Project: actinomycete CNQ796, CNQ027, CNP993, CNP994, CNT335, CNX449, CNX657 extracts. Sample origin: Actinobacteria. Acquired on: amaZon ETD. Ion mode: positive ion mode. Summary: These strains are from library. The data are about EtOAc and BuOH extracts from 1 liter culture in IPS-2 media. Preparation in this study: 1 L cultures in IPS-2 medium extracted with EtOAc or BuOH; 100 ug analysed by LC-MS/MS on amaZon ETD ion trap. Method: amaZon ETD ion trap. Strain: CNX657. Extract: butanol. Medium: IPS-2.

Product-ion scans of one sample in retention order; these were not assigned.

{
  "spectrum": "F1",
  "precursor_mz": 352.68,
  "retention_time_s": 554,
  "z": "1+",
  "mz": [189.35, 203.27, 217.28, 273.43, 291.26, 297.15, 308.33, 309.26, 321.25, 329.35, 329.61, 330.36, 331.43, 332.02, 332.98, 333.46, 334.22, 335.03, 335.71, 336.19, 345.38, 348.88],
  "intensity": [3, 2, 3, 3, 3, 3, 2, 3, 2, 100, 14, 26, 3, 3, 3, 3, 3, 3, 3, 3, 4, 2]
}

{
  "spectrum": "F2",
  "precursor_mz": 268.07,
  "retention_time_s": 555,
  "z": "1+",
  "mz": [123.60, 136.36, 137.47, 149.38, 158.14, 197.20, 208.20, 214.13, 215.07, 222.17, 224.25, 226.38, 227.11, 228.99, 232.67, 233.37, 243.95, 249.21, 250.25, 251.20, 251.59, 252.18],
  "intensity": [8, 100, 7, 7, 8, 10, 11, 7, 10, 8, 19, 9, 17, 13, 8, 8, 20, 18, 15, 53, 8, 10]
}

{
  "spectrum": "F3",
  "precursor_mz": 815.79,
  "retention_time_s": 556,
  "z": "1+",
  "mz": [267.13, 268.99, 285.06, 299.06, 355.13, 355.38, 355.98, 357.06, 415.04, 429.11, 431.13, 503.14, 504.04, 655.01, 679.84, 710.01, 721.88, 740.26, 743.99, 779.46, 779.89, 796.28],
  "intensity": [8, 18, 29, 25, 100, 9, 20, 17, 16, 11, 16, 15, 15, 10, 10, 17, 23, 12, 10, 9, 10, 14]
}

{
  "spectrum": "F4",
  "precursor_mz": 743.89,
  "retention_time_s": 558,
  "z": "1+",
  "mz": [267.98, 299.04, 300.11, 301.05, 429.12, 430.10, 503.10, 504.07, 505.12, 574.76, 629.41, 661.55, 663.55, 677.63, 684.93, 689.64, 701.01, 705.76, 707.13, 708.82, 718.76, 726.98],
  "intensity": [18, 51, 29, 33, 30, 33, 71, 100, 16, 18, 15, 17, 19, 15, 15, 27, 15, 17, 16, 14, 14, 14]
}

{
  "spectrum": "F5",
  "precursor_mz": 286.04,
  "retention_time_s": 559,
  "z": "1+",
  "mz": [117.38, 123.67, 132.37, 135.53, 146.48, 172.29, 187.32, 190.01, 199.35, 201.31, 215.50, 219.38, 229.36, 230.25, 235.51, 238.76, 239.28, 241.21, 253.02, 262.16, 263.63, 271.28],
  "intensity": [50, 81, 73, 45, 43, 38, 57, 49, 50, 70, 100, 46, 73, 69, 40, 88, 44, 45, 70, 52, 52, 38]
}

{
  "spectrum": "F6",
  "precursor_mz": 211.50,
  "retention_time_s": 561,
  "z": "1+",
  "mz": [135.50, 138.42, 151.54, 155.42, 166.06, 167.30, 168.53, 170.17, 171.32, 173.12, 173.44, 179.23, 180.13, 181.93, 183.43, 192.21, 193.40, 194.23, 195.28, 197.38, 201.13, 204.23],
  "intensity": [8, 9, 12, 29, 8, 21, 10, 13, 18, 100, 15, 38, 17, 21, 26, 24, 38, 9, 26, 8, 9, 9]
}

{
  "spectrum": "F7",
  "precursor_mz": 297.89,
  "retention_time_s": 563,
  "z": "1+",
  "mz": [136.43, 164.37, 185.44, 209.26, 219.63, 243.38, 247.63, 253.25, 254.02, 255.35, 257.37, 260.06, 263.02, 266.50, 276.17, 277.13, 277.68, 279.19, 279.42, 280.17, 281.15, 283.26],
  "intensity": [69, 50, 19, 22, 21, 27, 39, 37, 39, 28, 100, 22, 21, 20, 22, 27, 29, 62, 34, 43, 95, 18]
}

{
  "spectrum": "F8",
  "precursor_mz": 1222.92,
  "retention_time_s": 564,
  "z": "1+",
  "mz": [878.05, 1040.06, 1222.93, 1223.18],
  "intensity": [9, 30, 100, 29]
}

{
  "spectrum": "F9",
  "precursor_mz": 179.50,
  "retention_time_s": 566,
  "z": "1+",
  "mz": [120.52, 122.38, 123.54, 136.51, 137.45, 137.75, 138.48, 140.22, 147.75, 148.14, 150.38, 151.32, 154.14, 156.63, 160.35, 161.36, 162.20, 164.17, 168.88, 175.75],
  "intensity": [3, 9, 5, 3, 100, 6, 6, 4, 4, 5, 2, 3, 3, 7, 5, 18, 4, 3, 2, 2]
}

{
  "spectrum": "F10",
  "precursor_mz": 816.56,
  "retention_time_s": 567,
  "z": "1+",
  "mz": [269.06, 285.01, 299.10, 300.03, 325.06, 355.07, 355.33, 356.12, 359.01, 363.76, 429.03, 503.21, 504.08, 524.51, 549.76, 680.88, 710.79, 730.38, 778.78, 779.62, 788.63, 796.89],
  "intensity": [7, 5, 16, 8, 6, 100, 5, 24, 7, 5, 13, 22, 6, 5, 4, 5, 5, 5, 5, 4, 7, 5]
}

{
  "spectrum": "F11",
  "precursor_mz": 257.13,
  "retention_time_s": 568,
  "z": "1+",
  "mz": [103.55, 111.00, 113.89, 152.51, 173.45, 187.32, 190.26, 199.24, 221.11, 226.21, 228.20, 229.28, 235.06, 238.14, 238.79, 239.26, 239.65, 241.29, 241.76, 246.51, 256.76, 257.24],
  "intensity": [27, 24, 22, 21, 27, 21, 25, 48, 27, 34, 25, 21, 46, 71, 70, 100, 21, 21, 30, 25, 31, 22]
}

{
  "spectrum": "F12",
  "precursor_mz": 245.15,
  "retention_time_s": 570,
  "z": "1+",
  "mz": [104.76, 116.38, 126.26, 169.36, 198.40, 199.32, 201.13, 204.19, 208.22, 217.17, 221.07, 223.63, 224.25, 225.63, 226.19, 227.20, 228.10, 228.45, 229.23, 237.63, 239.25, 240.01],
  "intensity": [14, 17, 17, 20, 15, 37, 36, 28, 22, 35, 75, 23, 19, 18, 52, 71, 100, 27, 59, 23, 14, 29]
}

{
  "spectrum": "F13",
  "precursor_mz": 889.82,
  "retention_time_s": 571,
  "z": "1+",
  "mz": [299.01, 355.00, 356.11, 359.00, 429.07, 430.01, 574.26, 685.26, 689.63, 733.26, 745.51, 755.88, 761.63, 764.01, 772.88, 822.88, 837.01, 845.02, 851.76, 853.01, 861.76, 862.51],
  "intensity": [15, 70, 24, 17, 100, 20, 12, 17, 17, 12, 13, 30, 22, 15, 17, 34, 19, 15, 23, 30, 17, 28]
}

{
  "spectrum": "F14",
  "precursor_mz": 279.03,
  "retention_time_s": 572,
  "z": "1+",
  "mz": [120.50, 121.30, 148.38, 149.46, 204.21, 205.04, 218.20, 234.24, 237.06, 238.05, 243.68, 246.76, 247.88, 255.05, 255.92, 259.14, 260.28, 261.22, 261.56, 262.19, 263.10, 270.63],
  "intensity": [58, 27, 44, 29, 43, 84, 26, 40, 100, 39, 95, 89, 30, 33, 65, 61, 34, 89, 29, 51, 41, 41]
}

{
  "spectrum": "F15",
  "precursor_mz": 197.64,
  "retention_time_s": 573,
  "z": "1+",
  "mz": [121.51, 124.42, 136.28, 138.38, 141.73, 153.49, 155.23, 156.21, 157.20, 158.20, 159.17, 160.25, 167.38, 169.37, 171.26, 174.21, 177.13, 179.32, 180.24, 183.32, 185.01, 196.00],
  "intensity": [23, 13, 9, 10, 13, 26, 100, 41, 38, 48, 17, 10, 13, 45, 13, 20, 27, 88, 38, 10, 17, 7]
}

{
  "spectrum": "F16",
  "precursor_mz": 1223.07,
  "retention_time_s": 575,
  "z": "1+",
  "mz": [716.02, 878.05, 1040.06, 1040.35, 1222.96, 1223.20],
  "intensity": [2, 11, 36, 2, 100, 34]
}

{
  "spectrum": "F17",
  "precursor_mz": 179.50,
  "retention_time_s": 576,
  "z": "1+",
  "mz": [120.43, 122.85, 130.25, 137.40, 137.77, 138.49, 139.51, 140.49, 148.23, 153.38, 160.33, 161.23, 162.20, 164.31, 169.38, 170.50, 179.88],
  "intensity": [26, 3, 2, 100, 14, 5, 6, 12, 3, 3, 8, 8, 2, 4, 3, 2, 10]
}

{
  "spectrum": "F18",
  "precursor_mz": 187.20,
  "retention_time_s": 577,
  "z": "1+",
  "mz": [109.57, 115.45, 127.54, 127.79, 129.28, 130.02, 136.17, 142.31, 142.73, 143.35, 145.34, 146.32, 151.49, 160.04, 164.16, 168.33, 169.30, 170.31, 171.05, 173.25, 175.39, 179.13],
  "intensity": [14, 6, 85, 32, 7, 9, 7, 23, 8, 6, 10, 6, 9, 5, 40, 15, 100, 24, 8, 7, 7, 22]
}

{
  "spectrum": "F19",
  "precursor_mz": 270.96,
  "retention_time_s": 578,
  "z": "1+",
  "mz": [116.88, 121.63, 138.64, 189.26, 211.07, 213.21, 215.36, 221.76, 226.22, 227.27, 228.11, 233.19, 239.11, 247.10, 251.28, 251.72, 252.29, 253.05, 253.46, 254.06, 261.63, 263.74],
  "intensity": [21, 18, 18, 21, 18, 26, 17, 31, 17, 17, 41, 26, 24, 21, 100, 20, 45, 52, 20, 33, 18, 24]
}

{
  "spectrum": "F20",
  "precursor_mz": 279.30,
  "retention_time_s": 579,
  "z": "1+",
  "mz": [120.55, 149.21, 166.41, 177.51, 189.26, 196.13, 204.20, 205.29, 212.01, 219.18, 222.93, 234.23, 237.02, 237.26, 239.97, 245.03, 251.63, 256.97, 261.22, 262.04, 263.09, 269.51],
  "intensity": [27, 70, 36, 22, 29, 32, 29, 66, 22, 42, 24, 63, 69, 22, 23, 37, 45, 36, 100, 43, 89, 22]
}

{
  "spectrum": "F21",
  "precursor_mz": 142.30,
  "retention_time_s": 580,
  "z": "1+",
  "mz": [100.50, 102.00, 102.50, 103.50, 109.35, 112.25, 113.38, 114.50, 123.15, 124.25, 124.73, 125.55, 126.30, 127.50],
  "intensity": [4, 18, 10, 5, 9, 7, 5, 8, 72, 24, 14, 64, 100, 6]
}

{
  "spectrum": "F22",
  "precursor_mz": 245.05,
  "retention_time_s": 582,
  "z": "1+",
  "mz": [120.50, 127.38, 169.38, 181.33, 185.26, 198.20, 199.31, 200.51, 201.19, 203.07, 204.12, 206.04, 217.25, 223.33, 224.64, 225.26, 226.23, 227.09, 227.31, 228.14, 229.17, 237.13],
  "intensity": [39, 30, 18, 30, 59, 22, 66, 17, 29, 39, 25, 46, 65, 20, 18, 19, 68, 100, 60, 49, 48, 67]
}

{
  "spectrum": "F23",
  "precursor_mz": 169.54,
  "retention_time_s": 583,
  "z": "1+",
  "mz": [107.56, 109.46, 123.51, 124.47, 126.38, 127.07, 127.56, 130.30, 130.88, 133.52, 141.52, 142.88, 143.37, 150.41, 151.34, 151.66, 152.32, 152.78, 154.38],
  "intensity": [4, 12, 100, 8, 6, 4, 9, 4, 4, 48, 6, 4, 4, 26, 37, 15, 16, 8, 4]
}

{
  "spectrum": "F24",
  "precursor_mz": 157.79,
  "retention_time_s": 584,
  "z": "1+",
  "mz": [102.56, 107.32, 109.88, 112.51, 114.63, 116.38, 121.38, 128.53, 129.40, 130.63, 130.93, 131.57, 132.63, 133.13, 138.16, 139.38, 140.08, 140.49, 141.43, 142.21, 147.88, 150.25],
  "intensity": [9, 15, 9, 13, 13, 16, 7, 55, 32, 32, 9, 7, 13, 34, 21, 100, 22, 9, 39, 17, 16, 9]
}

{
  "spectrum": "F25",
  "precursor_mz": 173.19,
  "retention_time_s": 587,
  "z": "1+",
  "mz": [114.50, 122.38, 127.40, 128.46, 132.31, 132.86, 137.27, 139.76, 143.35, 144.26, 149.26, 150.19, 150.40, 154.27, 155.22, 155.51, 156.35, 157.15, 157.40, 165.89],
  "intensity": [26, 14, 90, 100, 82, 35, 23, 20, 55, 50, 14, 16, 15, 28, 89, 17, 84, 44, 32, 75]
}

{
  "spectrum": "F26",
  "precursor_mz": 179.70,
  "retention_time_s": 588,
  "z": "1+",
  "mz": [120.49, 133.69, 136.33, 137.44, 137.66, 138.35, 140.27, 141.42, 142.35, 151.34, 153.26, 153.63, 155.64, 157.16, 160.23, 161.33, 163.21, 171.51],
  "intensity": [10, 4, 7, 100, 24, 7, 12, 6, 7, 6, 4, 4, 5, 14, 12, 14, 2, 7]
}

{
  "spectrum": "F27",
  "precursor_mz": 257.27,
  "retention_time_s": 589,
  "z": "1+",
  "mz": [107.67, 111.75, 132.51, 139.46, 167.18, 201.38, 202.26, 213.14, 215.23, 216.98, 217.51, 220.43, 221.22, 233.16, 236.04, 238.18, 239.18, 239.38, 240.05, 241.22, 250.13, 257.00],
  "intensity": [20, 24, 25, 21, 29, 20, 32, 32, 36, 23, 29, 33, 33, 39, 61, 56, 100, 22, 45, 41, 53, 31]
}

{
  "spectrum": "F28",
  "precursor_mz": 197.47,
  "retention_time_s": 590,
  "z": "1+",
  "mz": [109.71, 110.88, 111.59, 113.41, 117.38, 126.55, 138.41, 150.26, 155.26, 156.32, 157.18, 158.33, 159.20, 166.38, 169.43, 170.14, 179.26, 180.18, 181.25, 182.09, 188.63, 189.25],
  "intensity": [32, 11, 21, 28, 100, 25, 33, 22, 86, 52, 17, 54, 54, 19, 45, 32, 97, 95, 33, 36, 41, 52]
}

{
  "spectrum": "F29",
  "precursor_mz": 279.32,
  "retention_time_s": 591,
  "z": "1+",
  "mz": [120.61, 133.30, 149.34, 157.50, 166.28, 198.13, 206.13, 209.22, 225.12, 233.19, 234.14, 237.07, 237.91, 238.95, 251.23, 254.95, 256.06, 258.17, 260.33, 261.22, 262.16, 263.34],
  "intensity": [100, 29, 58, 29, 24, 31, 51, 19, 19, 66, 36, 53, 26, 28, 38, 28, 23, 19, 22, 81, 55, 62]
}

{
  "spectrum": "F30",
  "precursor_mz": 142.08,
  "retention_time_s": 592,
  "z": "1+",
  "mz": [100.63, 109.50, 113.62, 114.32, 114.63, 117.27, 118.38, 120.25, 121.50, 123.42, 124.62, 125.38, 126.41, 130.38, 135.37, 136.38],
  "intensity": [22, 7, 26, 23, 12, 26, 37, 25, 15, 77, 9, 17, 100, 5, 17, 4]
}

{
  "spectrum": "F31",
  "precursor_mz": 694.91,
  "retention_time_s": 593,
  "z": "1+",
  "mz": [401.76, 490.51, 524.76, 570.13, 577.01, 580.87, 596.75, 598.91, 620.63, 623.80, 645.38, 650.88, 656.97, 657.46, 657.92, 669.38, 671.76, 675.23, 682.25, 683.88, 686.01, 686.88],
  "intensity": [48, 27, 31, 40, 29, 41, 36, 42, 27, 33, 26, 43, 100, 64, 87, 43, 37, 25, 26, 62, 69, 55]
}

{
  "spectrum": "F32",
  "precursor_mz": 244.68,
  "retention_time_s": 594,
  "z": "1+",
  "mz": [110.14, 127.50, 142.20, 153.34, 160.25, 188.19, 195.13, 197.27, 200.23, 202.25, 213.34, 215.20, 216.22, 217.29, 220.17, 223.26, 225.19, 226.01, 227.19, 228.20, 229.04, 236.38],
  "intensity": [17, 24, 56, 53, 26, 38, 18, 39, 24, 28, 19, 33, 25, 22, 43, 20, 100, 74, 70, 46, 26, 26]
}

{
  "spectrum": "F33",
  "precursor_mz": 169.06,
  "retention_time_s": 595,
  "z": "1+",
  "mz": [111.51, 112.27, 113.68, 123.53, 123.82, 124.63, 125.54, 127.40, 133.42, 148.27, 150.29, 150.70, 151.48, 151.65, 152.34, 153.37],
  "intensity": [7, 19, 10, 100, 16, 9, 8, 21, 23, 16, 58, 8, 43, 8, 18, 13]
}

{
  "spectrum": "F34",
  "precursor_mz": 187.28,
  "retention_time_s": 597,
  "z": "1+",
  "mz": [109.55, 117.98, 118.53, 127.55, 133.56, 136.21, 142.02, 143.34, 146.34, 151.27, 159.30, 164.16, 168.36, 169.31, 169.51, 170.27, 171.17, 172.26, 174.63, 180.52, 182.16],
  "intensity": [15, 3, 7, 82, 7, 14, 6, 13, 14, 10, 21, 31, 9, 100, 8, 10, 17, 15, 9, 16, 2]
}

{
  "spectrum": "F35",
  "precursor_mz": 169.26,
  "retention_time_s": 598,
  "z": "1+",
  "mz": [102.51, 109.55, 112.54, 119.76, 123.56, 123.88, 124.51, 125.39, 126.45, 127.41, 132.14, 133.45, 134.13, 138.30, 141.50, 150.35, 151.39, 152.26, 153.21, 154.19],
  "intensity": [7, 21, 6, 11, 100, 4, 22, 19, 8, 46, 4, 47, 5, 8, 5, 12, 49, 15, 10, 7]
}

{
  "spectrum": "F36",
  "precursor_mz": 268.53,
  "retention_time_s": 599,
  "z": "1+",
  "mz": [111.50, 134.63, 136.32, 221.76, 225.17, 227.99, 229.08, 231.26, 232.35, 233.27, 234.26, 236.26, 237.16, 244.33, 245.25, 249.24, 249.59, 251.20, 252.11, 253.13, 259.01, 261.51],
  "intensity": [12, 21, 100, 14, 32, 14, 14, 18, 12, 30, 14, 12, 13, 21, 18, 89, 23, 50, 34, 11, 14, 38]
}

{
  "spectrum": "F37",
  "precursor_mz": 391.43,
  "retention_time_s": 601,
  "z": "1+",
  "mz": [149.36, 167.34, 251.06, 258.88, 260.74, 261.14, 279.15, 285.20, 343.13, 347.13, 354.15, 354.89, 355.92, 357.12, 359.23, 363.28, 372.07, 373.15, 374.21, 375.02, 380.69, 382.81],
  "intensity": [45, 23, 14, 15, 29, 27, 100, 23, 16, 63, 20, 20, 30, 17, 38, 20, 38, 58, 26, 22, 38, 24]
}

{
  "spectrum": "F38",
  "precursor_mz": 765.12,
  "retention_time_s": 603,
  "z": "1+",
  "mz": [571.50, 576.76, 588.76, 623.88, 631.63, 641.76, 657.50, 661.19, 665.76, 667.76, 672.38, 690.51, 692.40, 708.63, 711.01, 720.40, 720.76, 725.68, 728.89, 747.63, 749.76, 750.51],
  "intensity": [34, 60, 34, 60, 44, 58, 72, 44, 35, 58, 40, 44, 54, 36, 47, 66, 50, 53, 100, 34, 67, 96]
}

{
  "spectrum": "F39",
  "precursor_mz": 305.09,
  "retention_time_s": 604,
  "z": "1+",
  "mz": [200.13, 203.13, 205.28, 220.09, 228.51, 245.10, 250.26, 258.17, 259.13, 261.24, 274.15, 277.25, 280.51, 281.98, 282.97, 285.27, 286.05, 287.07, 287.38, 288.10, 294.26, 305.00],
  "intensity": [12, 27, 13, 14, 14, 19, 14, 13, 30, 15, 28, 9, 22, 30, 28, 10, 27, 100, 22, 57, 32, 31]
}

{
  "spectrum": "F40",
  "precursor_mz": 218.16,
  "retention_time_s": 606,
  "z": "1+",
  "mz": [111.43, 113.38, 116.14, 145.25, 155.54, 165.13, 171.63, 173.19, 176.09, 176.49, 177.11, 178.15, 181.37, 187.25, 195.00, 199.32, 200.23, 201.19, 201.76, 202.26, 203.36, 207.76],
  "intensity": [43, 42, 47, 29, 60, 45, 82, 55, 85, 31, 51, 54, 46, 34, 39, 44, 100, 81, 45, 50, 100, 29]
}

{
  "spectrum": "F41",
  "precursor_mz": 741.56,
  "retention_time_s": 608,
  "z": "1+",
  "mz": [269.02, 283.14, 299.14, 302.89, 345.09, 359.04, 415.11, 429.07, 430.15, 501.88, 502.58, 503.08, 504.17, 530.01, 566.92, 612.65, 623.88, 657.51, 701.63, 703.91, 714.63, 730.38],
  "intensity": [12, 14, 100, 12, 17, 12, 22, 37, 24, 9, 10, 69, 11, 18, 25, 20, 15, 12, 9, 18, 22, 16]
}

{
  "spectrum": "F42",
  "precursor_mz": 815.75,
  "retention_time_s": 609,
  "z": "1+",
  "mz": [269.01, 281.13, 285.06, 299.08, 300.13, 325.88, 355.05, 355.26, 356.11, 359.06, 429.09, 504.01, 637.13, 652.51, 660.13, 760.01, 770.80, 776.13, 777.81, 778.26, 779.22, 779.75],
  "intensity": [11, 9, 21, 8, 7, 8, 100, 8, 19, 11, 10, 7, 7, 9, 8, 14, 11, 8, 10, 8, 8, 14]
}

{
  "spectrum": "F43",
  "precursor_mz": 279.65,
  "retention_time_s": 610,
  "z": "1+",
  "mz": [120.58, 149.22, 166.25, 167.20, 179.34, 189.63, 197.13, 205.25, 206.16, 232.15, 233.22, 234.18, 237.05, 237.87, 238.98, 251.35, 255.20, 257.14, 261.04, 262.41, 263.24, 271.76],
  "intensity": [84, 33, 69, 28, 45, 26, 36, 67, 33, 39, 100, 37, 38, 27, 33, 52, 43, 28, 51, 38, 57, 53]
}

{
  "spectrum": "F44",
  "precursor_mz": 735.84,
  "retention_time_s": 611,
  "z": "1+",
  "mz": [496.00, 499.26, 621.63, 636.58, 639.37, 640.76, 644.72, 646.38, 655.13, 655.76, 660.88, 662.13, 663.38, 664.76, 682.25, 695.98, 698.05, 699.69, 700.28, 713.06, 716.93, 717.68],
  "intensity": [34, 44, 32, 44, 45, 50, 36, 63, 31, 50, 62, 32, 45, 37, 36, 32, 81, 76, 44, 100, 42, 38]
}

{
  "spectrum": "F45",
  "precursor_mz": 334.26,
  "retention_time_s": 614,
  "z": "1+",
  "mz": [119.17, 174.32, 188.38, 195.51, 205.38, 208.88, 247.14, 257.13, 276.13, 287.14, 287.66, 292.01, 301.17, 302.20, 307.10, 311.77, 315.19, 315.69, 316.19, 318.26, 324.38, 325.13],
  "intensity": [32, 24, 26, 32, 28, 60, 50, 54, 51, 50, 49, 30, 29, 40, 55, 33, 100, 59, 57, 54, 54, 33]
}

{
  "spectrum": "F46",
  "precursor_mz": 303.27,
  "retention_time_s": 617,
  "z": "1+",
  "mz": [139.26, 143.34, 166.25, 171.29, 176.26, 247.13, 257.23, 264.08, 271.38, 272.16, 275.23, 279.07, 280.91, 282.63, 284.21, 285.23, 286.04, 286.26, 287.07, 291.13, 303.22, 303.63],
  "intensity": [31, 46, 31, 23, 30, 27, 32, 26, 24, 31, 24, 55, 34, 30, 47, 92, 35, 33, 74, 100, 24, 28]
}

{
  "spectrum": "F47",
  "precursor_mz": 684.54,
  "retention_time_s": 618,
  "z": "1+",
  "mz": [329.38, 347.13, 448.13, 450.01, 553.88, 595.01, 598.51, 608.13, 619.10, 619.51, 632.83, 639.26, 641.26, 646.08, 647.19, 649.69, 650.57, 662.51, 666.04, 666.50, 668.27, 668.51],
  "intensity": [57, 24, 24, 49, 38, 41, 38, 26, 32, 46, 33, 47, 84, 58, 54, 27, 56, 49, 45, 70, 100, 30]
}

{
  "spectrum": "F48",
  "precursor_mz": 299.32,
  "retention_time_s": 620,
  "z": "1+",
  "mz": [119.76, 136.32, 187.26, 188.25, 229.13, 243.13, 249.26, 250.63, 255.27, 257.28, 257.55, 263.42, 267.05, 276.08, 277.17, 281.17, 281.55, 282.22, 283.16, 286.13, 291.66, 296.38],
  "intensity": [20, 55, 18, 18, 27, 15, 23, 20, 25, 82, 15, 17, 20, 29, 30, 80, 24, 100, 46, 28, 47, 16]
}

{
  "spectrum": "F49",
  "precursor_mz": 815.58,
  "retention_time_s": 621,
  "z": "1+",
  "mz": [266.98, 269.03, 285.05, 299.09, 355.08, 355.27, 356.07, 429.15, 503.16, 611.01, 678.88, 690.22, 700.26, 713.21, 718.63, 733.51, 741.26, 742.65, 749.01, 775.79, 777.83, 796.01],
  "intensity": [14, 11, 9, 26, 100, 16, 26, 15, 20, 9, 10, 9, 9, 13, 8, 11, 9, 10, 10, 10, 9, 13]
}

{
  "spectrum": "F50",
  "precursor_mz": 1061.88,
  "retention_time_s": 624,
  "mz": [763.39, 865.88, 880.54, 885.88, 920.63, 929.13, 939.51, 946.13, 951.63, 955.39, 968.38, 978.13, 981.51, 985.26, 985.63, 1013.30, 1014.14, 1024.17, 1025.62, 1026.51, 1042.50, 1060.13],
  "intensity": [53, 100, 26, 65, 34, 36, 63, 35, 60, 87, 31, 26, 40, 96, 46, 21, 26, 56, 23, 31, 42, 69]
}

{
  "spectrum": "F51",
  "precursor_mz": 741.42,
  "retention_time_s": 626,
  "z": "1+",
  "mz": [267.02, 281.20, 299.07, 355.13, 359.01, 429.20, 430.10, 503.11, 503.94, 596.13, 603.76, 625.78, 636.82, 661.63, 664.76, 666.88, 676.38, 703.32, 705.01, 720.81, 721.86, 723.73],
  "intensity": [29, 13, 100, 14, 25, 63, 32, 28, 23, 17, 20, 13, 13, 18, 21, 12, 13, 14, 13, 13, 12, 24]
}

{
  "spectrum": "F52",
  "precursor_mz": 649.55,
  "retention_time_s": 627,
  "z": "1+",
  "mz": [347.84, 417.88, 486.81, 491.76, 543.88, 557.01, 562.03, 585.63, 597.04, 609.97, 611.98, 612.65, 613.51, 614.79, 619.26, 625.51, 626.76, 629.76, 631.14, 635.09, 640.38, 649.51],
  "intensity": [27, 30, 34, 31, 33, 40, 31, 100, 70, 27, 87, 51, 31, 60, 39, 49, 75, 62, 61, 78, 75, 62]
}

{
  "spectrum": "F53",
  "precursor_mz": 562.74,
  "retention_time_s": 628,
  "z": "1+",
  "mz": [318.63, 419.16, 475.23, 486.38, 500.18, 507.15, 507.88, 520.63, 521.88, 522.98, 524.82, 525.50, 525.85, 526.66, 527.01, 528.04, 529.03, 543.22, 544.10, 545.14, 546.21, 547.00],
  "intensity": [23, 28, 22, 21, 39, 22, 22, 37, 25, 22, 37, 29, 45, 25, 23, 19, 27, 100, 19, 30, 19, 18]
}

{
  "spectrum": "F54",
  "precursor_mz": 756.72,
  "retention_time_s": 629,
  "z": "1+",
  "mz": [541.88, 543.38, 599.76, 624.51, 661.01, 669.76, 675.88, 685.73, 688.51, 689.35, 690.45, 702.85, 709.82, 711.29, 712.49, 718.48, 718.98, 719.78, 720.75, 730.63, 737.19, 746.88],
  "intensity": [43, 38, 39, 38, 43, 43, 42, 57, 88, 43, 58, 100, 95, 38, 42, 46, 38, 37, 73, 49, 52, 54]
}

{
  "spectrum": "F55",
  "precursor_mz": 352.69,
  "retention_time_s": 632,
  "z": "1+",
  "mz": [157.26, 189.46, 208.27, 231.39, 288.95, 293.15, 301.36, 309.90, 311.07, 311.88, 317.12, 329.34, 329.57, 330.31, 330.57, 331.52, 333.20, 333.80, 335.08, 336.19, 337.05, 342.70],
  "intensity": [4, 4, 4, 6, 3, 3, 5, 4, 6, 4, 2, 100, 20, 20, 4, 9, 8, 8, 6, 4, 2, 4]
}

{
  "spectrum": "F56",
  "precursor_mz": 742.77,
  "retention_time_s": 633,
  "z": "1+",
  "mz": [266.90, 281.06, 283.10, 299.06, 300.09, 305.01, 356.11, 390.26, 415.06, 429.07, 430.19, 431.26, 503.13, 504.17, 625.76, 698.26, 702.13, 705.11, 705.67, 707.88, 723.12, 727.76],
  "intensity": [17, 13, 22, 94, 26, 17, 19, 15, 23, 77, 26, 12, 100, 19, 16, 12, 19, 15, 17, 18, 27, 12]
}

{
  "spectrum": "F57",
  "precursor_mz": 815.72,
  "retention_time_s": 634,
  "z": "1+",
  "mz": [267.26, 269.04, 283.12, 284.95, 299.15, 355.07, 355.35, 356.06, 387.01, 503.09, 667.88, 681.01, 731.53, 757.38, 760.26, 775.93, 778.06, 778.65, 779.98, 795.74, 797.55, 808.39],
  "intensity": [8, 7, 7, 11, 26, 100, 7, 10, 6, 6, 12, 8, 12, 7, 15, 10, 10, 12, 18, 8, 11, 6]
}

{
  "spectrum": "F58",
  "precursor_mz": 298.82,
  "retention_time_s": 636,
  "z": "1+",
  "mz": [171.13, 189.26, 197.13, 225.43, 229.38, 239.31, 248.38, 253.25, 255.48, 257.31, 263.22, 265.23, 275.58, 276.04, 279.21, 279.55, 280.24, 281.12, 281.94, 283.01, 283.88, 299.12],
  "intensity": [25, 49, 46, 22, 35, 29, 27, 25, 28, 47, 26, 23, 23, 29, 100, 23, 53, 84, 35, 23, 28, 49]
}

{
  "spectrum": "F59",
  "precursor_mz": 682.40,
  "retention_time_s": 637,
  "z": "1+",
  "mz": [382.26, 450.14, 477.63, 492.78, 512.13, 522.88, 539.38, 559.00, 568.05, 579.76, 591.13, 617.13, 618.63, 638.88, 643.91, 644.87, 645.78, 647.67, 661.68, 662.91, 664.40, 680.88],
  "intensity": [61, 34, 35, 43, 52, 42, 35, 39, 42, 41, 35, 44, 35, 51, 100, 35, 89, 54, 42, 93, 72, 36]
}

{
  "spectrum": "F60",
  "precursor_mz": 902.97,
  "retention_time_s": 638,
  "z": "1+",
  "mz": [578.38, 680.26, 714.38, 722.51, 751.38, 767.50, 777.51, 783.62, 785.76, 793.13, 821.63, 846.38, 849.26, 856.26, 862.51, 864.32, 865.50, 866.76, 870.01, 883.27, 883.88, 892.00],
  "intensity": [52, 48, 43, 53, 48, 45, 72, 100, 72, 38, 49, 60, 39, 59, 86, 50, 65, 70, 47, 53, 49, 41]
}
